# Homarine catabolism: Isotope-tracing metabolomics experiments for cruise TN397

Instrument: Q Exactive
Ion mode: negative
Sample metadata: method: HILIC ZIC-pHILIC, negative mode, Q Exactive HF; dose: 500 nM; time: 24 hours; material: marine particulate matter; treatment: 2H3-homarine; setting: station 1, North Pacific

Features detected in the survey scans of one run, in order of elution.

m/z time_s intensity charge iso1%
146.0351 1472 2.1e5 - -
128.0343 1472 1.5e5 - -
149.0347 1472 1.5e5 - -
61.0362 1472 8.3e4 - -
149.0541 1472 7.7e4 - -
128.0455 1472 7.0e4 - -
87.0269 1472 6.0e4 - -
100.9981 1473 6.3e4 - -
157.0246 1473 5.0e4 - -
159.0403 1473 5.0e4 - -
61.0271 1473 9.5e4 - -
186.0778 1473 4.1e4 - -
153.0409 1473 3.9e4 - -
198.0226 1474 4.3e4 - -
91.0209 1475 2.5e5 - -
96.9589 1475 2.2e5 - -
89.0232 1475 2.2e5 - -
177.0411 1475 1.0e5 - -
174.9403 1475 4.5e4 - -
88.0028 1476 2.7e5 - -
170.0563 1476 1.0e5 - -
84.0443 1476 6.7e4 - -
80.0242 1476 6.4e4 - -
158.0351 1476 6.2e4 - -
130.0135 1476 6.1e4 - -
124.0577 1476 5.4e4 - -
127.0502 1477 3.1e5 - -
61.9981 1477 9.8e4 - -
226.9051 1477 4.1e4 - -
101.0345 1478 2.5e5 - -
100.0392 1478 2.3e5 - -
107.0432 1478 2.2e5 - -
143.0452 1478 1.2e5 - -
151.0616 1478 1.0e5 - -
209.0675 1478 5.5e4 - -
125.0710 1478 5.3e4 - -
232.0839 1478 4.6e4 - -
147.0191 1478 4.5e4 - -
132.9833 1479 4.0e5 - -
144.0292 1479 7.0e4 - -
163.0505 1480 5.0e4 - -
145.0245 1480 5.0e4 - -
94.9919 1481 3.1e5 - -
167.0454 1481 9.6e4 - -
190.0617 1481 7.4e4 - -
103.0025 1481 6.5e4 - -
106.0159 1481 5.2e4 - -
112.0267 1481 5.0e4 - -
156.0406 1482 1.1e5 - -
153.0661 1482 5.2e4 - -
142.0401 1482 4.9e4 - -
135.0553 1483 1.2e5 - -
88.0392 1483 7.7e4 - -
117.0295 1483 5.9e4 - -
138.0299 1484 3.3e5 - -
177.0774 1484 1.3e5 - -
147.0667 1484 1.3e5 - -
166.0536 1484 1.1e5 - -
61.0270 1484 9.9e4 - -
168.0771 1484 7.7e4 - -
128.0091 1484 5.5e4 - -
147.0554 1484 5.4e4 - -
160.0620 1484 5.3e4 - -
120.0556 1485 3.0e5 - -
175.0618 1485 3.0e5 - -
90.0086 1485 2.9e5 - -
118.0399 1485 2.6e5 - -
160.0508 1485 1.7e5 - -
153.0297 1485 1.6e5 - -
168.0407 1485 1.4e5 - -
180.0408 1485 9.5e4 - -
93.0446 1485 6.7e4 - -
207.0883 1485 5.4e4 - -
164.0821 1485 5.3e4 - -
192.0773 1485 4.7e4 - -
164.0457 1485 3.2e5 - -
110.0236 1485 2.7e5 - -
131.0354 1485 2.3e5 - -
67.0289 1485 2.2e5 - -
126.0298 1485 2.2e5 - -
112.0029 1485 1.8e5 - -
182.0565 1485 1.5e5 - -
109.0032 1485 1.0e5 - -
132.0193 1485 9.6e4 - -
142.0613 1485 5.6e4 - -
119.0352 1485 5.4e4 - -
115.0291 1485 5.4e4 - -
115.0026 1485 5.1e4 - -
129.0295 1486 2.4e5 - -
102.0185 1486 2.1e5 - -
165.0408 1486 8.7e4 - -
93.0276 1486 7.0e4 - -
80.0130 1486 6.3e4 - -
111.9879 1486 5.2e4 - -
228.0697 1486 4.9e4 - -
76.9901 1487 3.5e5 - -
226.9041 1487 4.5e4 - -
126.0662 1487 4.4e4 - -
150.0664 1488 3.4e5 - -
161.0461 1488 2.0e5 - -
